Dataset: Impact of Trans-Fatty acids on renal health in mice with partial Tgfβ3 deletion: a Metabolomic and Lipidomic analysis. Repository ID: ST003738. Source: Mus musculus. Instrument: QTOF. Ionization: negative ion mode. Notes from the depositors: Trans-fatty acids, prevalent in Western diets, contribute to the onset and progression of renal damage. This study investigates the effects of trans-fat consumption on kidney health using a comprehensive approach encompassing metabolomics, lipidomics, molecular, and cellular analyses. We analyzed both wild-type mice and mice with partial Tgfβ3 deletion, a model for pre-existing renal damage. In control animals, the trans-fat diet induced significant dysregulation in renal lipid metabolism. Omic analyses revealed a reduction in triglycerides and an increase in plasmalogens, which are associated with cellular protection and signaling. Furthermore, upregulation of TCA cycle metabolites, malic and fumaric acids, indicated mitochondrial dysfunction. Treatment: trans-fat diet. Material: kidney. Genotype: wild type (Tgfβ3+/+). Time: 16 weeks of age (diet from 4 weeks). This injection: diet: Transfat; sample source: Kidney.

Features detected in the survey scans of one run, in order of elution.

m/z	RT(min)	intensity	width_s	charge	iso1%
219.952	32.05	1.5e3	7	-	-
267.934	32.05	1.1e3	16	-	-
452.921	32.07	1.5e3	39	-	-
371.900	32.09	1.0e3	40	-	-
339.873	32.09	1.0e3	14	-	-
384.935	32.10	2.0e3	41	-	-
439.888	32.10	1.2e3	55	-	-
233.939	32.10	1.1e3	8	-	-
446.905	32.10	1.0e3	30	-	-
889.117	32.10	9.5e2	41	-	-
806.979	32.12	9.7e2	79	-	-
303.883	32.14	1.2e3	75	-	-
316.948	32.15	3.1e3	45	-	-
393.894	32.15	1.2e3	62	-	-
660.818	32.15	1.1e3	80	-	-
462.880	32.17	2.6e3	104	-	-
520.909	32.17	1.3e3	49	-	-
588.896	32.17	1.0e3	33	-	-
734.824	32.17	9.9e2	39	-	-
530.867	32.19	1.6e3	112	-	-
91.022	32.19	1.3e3	69	-	-
460.213	32.20	1.1e3	44	-	-
1038.152	32.20	9.9e2	21	-	-
666.837	32.22	1.4e3	48	-	-
656.883	32.24	1.0e3	18	-	-
148.942	32.25	1.4e3	17	-	-
464.879	32.27	1.4e3	35	-	-
598.851	32.29	1.5e3	55	-	-
600.849	32.29	1.1e3	36	-	-
814.768	32.29	9.8e2	28	-	-
746.781	32.30	1.2e3	40	-	-
668.835	32.30	1.0e3	30	-	-
398.886	32.34	1.8e3	44	-	-
136.894	32.34	1.1e3	31	-	-
824.725	32.34	1.0e3	34	-	-
812.765	32.34	1.0e3	43	-	-
748.778	32.34	1.0e3	32	-	-
196.921	32.34	1.0e3	49	-	-
116.986	32.35	1.3e3	17	-	-
148.918	32.37	3.2e3	31	-	-
678.794	32.37	1.7e3	35	-	-
612.804	32.37	1.4e3	33	-	-
532.865	32.37	1.2e3	24	-	-
795.720	32.39	1.1e3	29	-	-
760.734	32.39	9.4e2	18	-	-
610.807	32.42	1.8e3	35	-	-
542.821	32.44	2.5e3	39	-	-
408.843	32.44	1.5e3	42	-	-
744.779	32.44	1.2e3	69	-	-
544.819	32.45	2.2e3	28	-	-
132.935	32.45	1.3e3	27	-	-
390.874	32.45	1.3e3	93	-	-
680.793	32.47	1.3e3	33	-	-
692.750	32.49	1.1e3	26	-	-
294.874	32.49	1.1e3	13	-	-
686.751	32.49	9.7e2	11	-	-
476.831	32.50	3.0e3	31	-	-
175.910	32.50	1.8e3	29	-	-
344.857	32.50	1.5e3	24	-	-
546.815	32.50	1.1e3	28	-	-
674.780	32.50	1.0e3	29	-	-
214.914	32.50	9.5e2	5	-	-
148.941	32.52	1.4e3	24	-	-
758.738	32.52	1.4e3	29	-	-
690.750	32.52	1.3e3	27	-	-
480.823	32.52	1.0e3	21	-	-
410.840	32.52	9.5e2	24	-	-
106.927	32.54	1.6e3	28	-	-
88.945	32.54	1.4e3	33	-	-
576.973	32.54	1.1e3	44	-	-
121.030	32.54	1.1e3	45	-	-
624.762	32.54	1.1e3	23	-	-
206.874	32.54	1.0e3	10	-	-
474.834	32.55	3.0e3	37	1	34
458.862	32.55	1.3e3	62	-	-
756.741	32.55	1.2e3	32	-	-
826.725	32.55	1.1e3	29	-	-
606.794	32.55	1.0e3	32	-	-
656.806	32.55	9.6e2	24	-	-
622.766	32.57	1.4e3	32	-	-
353.899	32.57	1.2e3	33	-	-
688.758	32.57	1.2e3	111	-	-
395.897	32.57	1.1e3	53	-	-
604.795	32.57	1.1e3	50	-	-
486.790	32.57	1.0e3	13	-	-
1075.615	32.57	9.4e2	15	-	-
528.850	32.57	9.4e2	25	-	-
326.877	32.59	2.0e3	34	-	-
339.862	32.59	1.6e3	15	-	-
754.737	32.59	1.2e3	33	-	-
473.838	32.59	1.2e3	34	-	-
276.860	32.59	1.1e3	19	-	-
676.793	32.60	1.9e3	54	-	-
483.856	32.60	1.7e3	16	-	-
380.922	32.60	1.6e3	18	-	-
254.986	32.60	1.5e3	51	-	-
56.944	32.60	1.4e3	99	-	-
354.981	32.60	1.1e3	49	-	-
658.804	32.60	1.1e3	29	-	-
594.836	32.60	9.8e2	35	-	-
512.872	32.62	2.3e3	15	-	-
608.806	32.62	2.1e3	49	-	-
620.768	32.62	1.9e3	25	-	-
154.991	32.62	1.6e3	17	-	-
822.723	32.62	1.2e3	28	-	-
672.779	32.62	1.2e3	36	-	-
686.753	32.62	1.1e3	13	-	-
335.862	32.64	3.2e3	21	-	-
404.847	32.64	2.5e3	19	-	-
540.820	32.64	2.3e3	65	-	-
272.866	32.64	1.8e3	53	-	-
610.975	32.64	1.2e3	31	-	-
116.986	32.64	1.2e3	9	-	-
738.763	32.64	1.1e3	28	-	-
323.886	32.64	9.8e2	24	-	-
349.903	32.65	3.2e3	15	1	32
203.973	32.65	2.5e3	23	-	-
481.856	32.65	2.1e3	13	-	-
618.768	32.65	1.4e3	21	-	-
104.996	32.65	1.3e3	37	-	-
560.978	32.65	1.2e3	28	-	-
173.962	32.65	1.1e3	34	-	-
470.827	32.65	1.1e3	16	-	-
510.981	32.67	1.5e3	19	-	-
562.971	32.67	1.3e3	59	-	-
224.996	32.67	1.0e3	24	-	-
109.029	32.67	1.0e3	9	-	-
460.984	32.67	1.0e3	29	-	-
72.939	32.67	9.7e2	7	-	-
826.955	32.67	9.4e2	41	-	-
176.909	32.69	3.0e3	38	-	-
135.045	32.69	2.0e3	7	-	-
334.866	32.69	1.6e3	21	-	-
494.030	32.69	1.5e3	7	-	-
113.942	32.69	1.3e3	21	-	-
742.954	32.69	1.3e3	136	-	-
144.958	32.70	2.4e3	746	-	-
227.071	32.70	2.2e3	8	-	-
363.883	32.70	1.6e3	9	-	-
534.806	32.70	1.5e3	15	-	-
304.983	32.70	1.5e3	35	-	-
404.981	32.70	1.2e3	6	-	-
147.893	32.70	1.1e3	44	-	-
776.959	32.70	1.1e3	53	-	-
374.987	32.70	1.0e3	17	-	-
341.109	32.70	1.0e3	48	-	-
557.868	32.70	1.0e3	11	-	-
524.976	32.70	9.4e2	17	-	-
388.874	32.72	3.0e3	19	-	-
253.919	32.72	2.8e3	13	-	-
466.824	32.72	2.4e3	15	-	-
276.895	32.72	2.2e3	21	-	-
456.861	32.72	2.2e3	646	-	-
524.850	32.72	2.1e3	26	-	-
403.984	32.72	2.0e3	7	-	-
440.886	32.72	1.9e3	21	-	-
178.951	32.72	1.7e3	24	-	-
450.846	32.72	1.7e3	10	-	-
290.933	32.72	1.7e3	8	-	-
275.902	32.72	1.6e3	18	-	-
602.792	32.72	1.5e3	22	-	-
434.871	32.72	1.5e3	8	-	-
586.818	32.72	1.5e3	10	-	-
670.777	32.72	1.4e3	46	-	-
452.849	32.72	1.3e3	15	-	-
358.986	32.72	1.2e3	5	-	-
278.910	32.72	1.2e3	8	-	-
536.808	32.72	1.2e3	27	-	-
424.983	32.72	9.8e2	29	-	-
333.077	32.74	2.7e3	8	-	-
437.814	32.74	1.9e3	11	-	-
372.899	32.74	1.9e3	9	-	-
165.938	32.74	1.6e3	17	-	-
123.005	32.74	1.5e3	15	-	-
218.986	32.74	1.4e3	39	-	-
137.025	32.74	1.4e3	6	-	-
199.899	32.74	1.4e3	7	-	-
294.885	32.74	1.3e3	12	-	-
379.978	32.74	1.3e3	8	-	-
318.086	32.74	1.3e3	6	-	-
421.839	32.74	1.3e3	13	-	-
318.891	32.74	1.2e3	25	-	-
166.922	32.74	1.2e3	8	-	-
267.934	32.74	1.2e3	22	-	-
508.874	32.74	1.2e3	217	-	-
178.993	32.74	1.1e3	20	-	-
654.803	32.74	1.1e3	18	-	-
241.051	32.74	1.1e3	7	-	-
605.160	32.74	1.1e3	9	-	-
554.032	32.74	1.0e3	8	-	-
144.992	32.75	3.1e3	26	-	-
209.926	32.75	2.2e3	19	-	-
514.014	32.75	2.0e3	7	-	-
126.936	32.75	1.8e3	714	-	-
511.825	32.75	1.2e3	36	-	-
505.801	32.75	1.1e3	10	-	-
543.144	32.75	1.1e3	6	-	-
310.859	32.75	1.1e3	18	-	-
548.801	32.75	9.7e2	19	-	-
250.981	32.75	9.4e2	10	-	-
456.007	32.77	3.1e3	5	-	-
524.042	32.77	2.7e3	7	-	-
480.016	32.77	2.1e3	7	-	-
130.888	32.77	1.9e3	13	-	-
393.115	32.77	1.6e3	7	-	-
1047.936	32.77	1.5e3	930	-	-
165.979	32.77	1.5e3	16	-	-
213.917	32.77	1.3e3	14	-	-
662.086	32.77	1.2e3	8	-	-
305.865	32.77	1.2e3	6	-	-
462.977	32.77	1.2e3	54	-	-
392.884	32.77	1.1e3	11	-	-
538.020	32.77	1.1e3	6	-	-
527.993	32.77	1.1e3	4	-	-
552.072	32.77	9.9e2	7	-	-
521.775	32.77	9.7e2	12	-	-
174.878	32.79	3.1e3	12	-	-
485.140	32.79	3.0e3	10	1	48
458.002	32.79	2.6e3	8	1	36
191.947	32.79	2.4e3	10	-	-
469.988	32.79	2.2e3	5	-	-
263.867	32.79	2.2e3	20	-	-
68.996	32.79	1.7e3	39	-	-
116.898	32.79	1.7e3	11	-	-
254.933	32.79	1.3e3	8	-	-
195.947	32.79	1.3e3	28	-	-
482.812	32.79	1.2e3	29	-	-
480.818	32.79	1.2e3	45	-	-
303.862	32.79	1.2e3	14	-	-
297.153	32.79	1.2e3	16	-	-
652.063	32.79	1.1e3	4	-	-
353.201	32.79	1.0e3	16	-	-
453.788	32.79	9.9e2	17	-	-
272.978	32.79	9.5e2	11	-	-
88.933	32.79	9.4e2	7	-	-
129.880	32.80	3.0e3	13	-	-
122.931	32.80	2.4e3	9	-	-
170.871	32.80	2.1e3	14	-	-
294.990	32.80	1.9e3	7	-	-
220.979	32.80	1.8e3	6	-	-
248.885	32.80	1.6e3	32	-	-
118.944	32.80	1.4e3	18	-	-
129.975	32.80	1.4e3	20	-	-
446.905	32.80	1.3e3	42	-	-
378.981	32.80	1.2e3	32	-	-
147.964	32.80	1.2e3	10	-	-
489.828	32.80	1.1e3	6	-	-
97.005	32.80	1.1e3	17	-	-
447.974	32.80	1.1e3	4	-	-
416.848	32.80	1.1e3	8	-	-
164.837	32.80	1.0e3	5	-	-
166.866	32.80	9.6e2	5	-	-
194.950	32.80	9.4e2	9	-	-
874.942	32.80	9.4e2	111	-	-
373.953	32.82	3.2e3	7	-	-
309.963	32.82	3.1e3	9	-	-
160.842	32.82	2.8e3	9	-	-
162.839	32.82	2.3e3	10	-	-
338.985	32.82	2.0e3	8	-	-
172.867	32.82	1.9e3	17	-	-
137.900	32.82	1.7e3	11	-	-
326.187	32.82	1.5e3	25	-	-
375.951	32.82	1.4e3	4	-	-
299.932	32.82	1.3e3	5	-	-
488.828	32.82	1.3e3	13	-	-
119.931	32.82	1.2e3	32	-	-
123.878	32.82	1.2e3	11	-	-
781.954	32.82	1.2e3	312	-	-
191.001	32.82	1.0e3	39	-	-
152.900	32.82	1.0e3	13	-	-
393.171	32.82	9.6e2	7	-	-
370.001	32.82	9.5e2	6	-	-
371.901	32.82	9.4e2	25	-	-
316.948	32.84	2.6e3	27	-	-
375.843	32.84	1.8e3	13	-	-
264.965	32.84	1.8e3	9	-	-
170.988	32.84	1.6e3	47	-	-
150.961	32.84	1.3e3	24	-	-
439.888	32.84	1.3e3	28	-	-
140.996	32.84	1.2e3	73	-	-
236.929	32.84	1.2e3	71	-	-
520.908	32.84	1.1e3	38	-	-
215.866	32.84	1.1e3	11	-	-
322.976	32.84	1.1e3	13	-	-
774.949	32.84	1.1e3	60	-	-
293.986	32.84	1.0e3	15	-	-
1065.992	32.84	1.0e3	10	-	-
223.028	32.85	3.1e3	13	1	25
795.952	32.85	2.6e3	67	-	-
406.860	32.85	2.4e3	12	-	-
143.937	32.85	1.7e3	20	-	-
366.905	32.85	1.5e3	14	-	-
532.019	32.85	1.3e3	7	-	-
131.996	32.85	1.3e3	33	-	-
339.873	32.85	1.1e3	8	-	-
328.956	32.85	1.1e3	7	-	-
225.897	32.85	9.9e2	7	-	-
84.939	32.85	9.8e2	7	-	-
523.778	32.85	9.7e2	16	-	-
147.011	32.87	1.8e3	35	-	-
181.992	32.87	1.5e3	47	-	-
384.935	32.87	1.4e3	35	-	-
800.956	32.87	1.3e3	73	-	-
712.960	32.87	1.2e3	82	-	-
365.889	32.87	1.0e3	9	-	-
331.983	32.89	3.3e3	40	-	-
492.970	32.89	3.2e3	69	-	-
394.976	32.89	1.6e3	48	-	-
956.967	32.89	1.3e3	1032	-	-
512.974	32.89	1.2e3	77	-	-
792.951	32.89	1.2e3	90	-	-
452.921	32.89	1.1e3	29	-	-
950.946	32.89	9.6e2	87	-	-
250.145	32.89	9.4e2	9	-	-
136.895	32.90	1.4e3	10	-	-
662.963	32.90	1.1e3	99	-	-
814.764	32.90	9.9e2	29	-	-
61.989	32.92	1.1e3	16	-	-
744.777	32.92	9.8e2	33	-	-
806.970	32.92	9.5e2	14	-	-
444.972	32.94	2.3e3	43	-	-
88.945	32.94	1.5e3	42	-	-
626.969	32.94	1.2e3	67	-	-
876.953	32.94	9.4e2	35	-	-
330.897	32.95	2.1e3	36	-	-
132.934	32.95	1.6e3	37	-	-
612.967	32.95	1.3e3	63	-	-
746.779	32.95	1.1e3	33	-	-
734.825	32.95	9.5e2	15	-	-
592.963	32.97	2.3e3	63	-	-
188.946	32.97	2.1e3	21	-	-
542.966	32.99	2.8e3	61	-	-
148.940	32.99	1.6e3	37	-	-
94.995	32.99	1.3e3	115	-	-
926.949	32.99	1.2e3	33	-	-
748.778	32.99	1.1e3	31	-	-
600.852	32.99	1.0e3	26	-	-
762.956	32.99	1.0e3	98	-	-
892.944	33.00	9.6e2	9	-	-
398.887	33.02	2.0e3	33	-	-
776.959	33.02	1.3e3	37	-	-
758.738	33.02	1.1e3	36	-	-
692.754	33.02	1.1e3	11	-	-
666.836	33.02	1.1e3	35	-	-
474.834	33.04	3.1e3	38	-	-
406.852	33.04	2.1e3	41	-	-
612.806	33.04	1.7e3	33	-	-
826.955	33.04	1.0e3	34	-	-
466.875	33.04	1.0e3	28	-	-
532.866	33.04	9.7e2	22	-	-
188.933	33.05	2.6e3	21	-	-
688.754	33.05	1.0e3	36	-	-
296.870	33.05	9.8e2	15	-	-
260.916	33.07	2.8e3	40	-	-
476.832	33.07	2.7e3	37	-	-
676.966	33.07	1.2e3	82	-	-
214.912	33.09	2.1e3	28	-	-
326.878	33.09	2.1e3	42	-	-
795.719	33.09	1.5e3	38	-	-
968.004	33.10	3.1e3	1183	-	-
325.904	33.10	1.4e3	82	-	-
842.947	33.10	1.1e3	38	-	-
678.793	33.12	1.6e3	37	1	45
408.844	33.12	1.6e3	37	-	-
622.766	33.12	1.4e3	45	-	-
464.878	33.12	1.4e3	34	-	-
328.876	33.12	1.3e3	32	-	-
682.786	33.12	9.3e2	25	-	-
206.874	33.14	1.5e3	31	-	-
726.963	33.14	1.3e3	59	-	-
473.838	33.14	1.3e3	36	-	-
410.841	33.14	1.3e3	29	-	-
781.741	33.14	1.1e3	34	-	-
624.761	33.15	1.4e3	36	-	-
594.836	33.15	1.2e3	34	-	-
690.751	33.15	1.2e3	34	-	-
592.901	33.15	1.2e3	24	-	-
542.905	33.15	1.2e3	28	-	-
208.870	33.15	1.1e3	31	-	-
626.759	33.15	1.1e3	25	-	-
528.852	33.15	1.1e3	29	-	-
492.908	33.15	1.0e3	29	-	-
544.819	33.17	2.4e3	30	-	-
191.932	33.17	2.0e3	27	-	-
262.911	33.17	1.4e3	173	-	-
692.750	33.17	1.2e3	30	-	-
756.738	33.17	1.1e3	35	-	-
162.978	33.17	1.0e3	9	-	-
296.914	33.17	9.6e2	28	-	-
346.911	33.19	1.4e3	34	-	-
828.723	33.19	9.6e2	21	-	-
431.195	33.19	9.6e2	16	-	-
1023.976	33.20	2.6e3	625	-	-
106.926	33.20	1.9e3	40	-	-
546.817	33.20	1.5e3	32	-	-
680.793	33.20	1.4e3	34	-	-
116.879	33.20	1.1e3	29	-	-
692.894	33.20	1.1e3	27	-	-
86.953	33.22	3.0e3	604	-	-
478.829	33.22	1.8e3	36	-	-
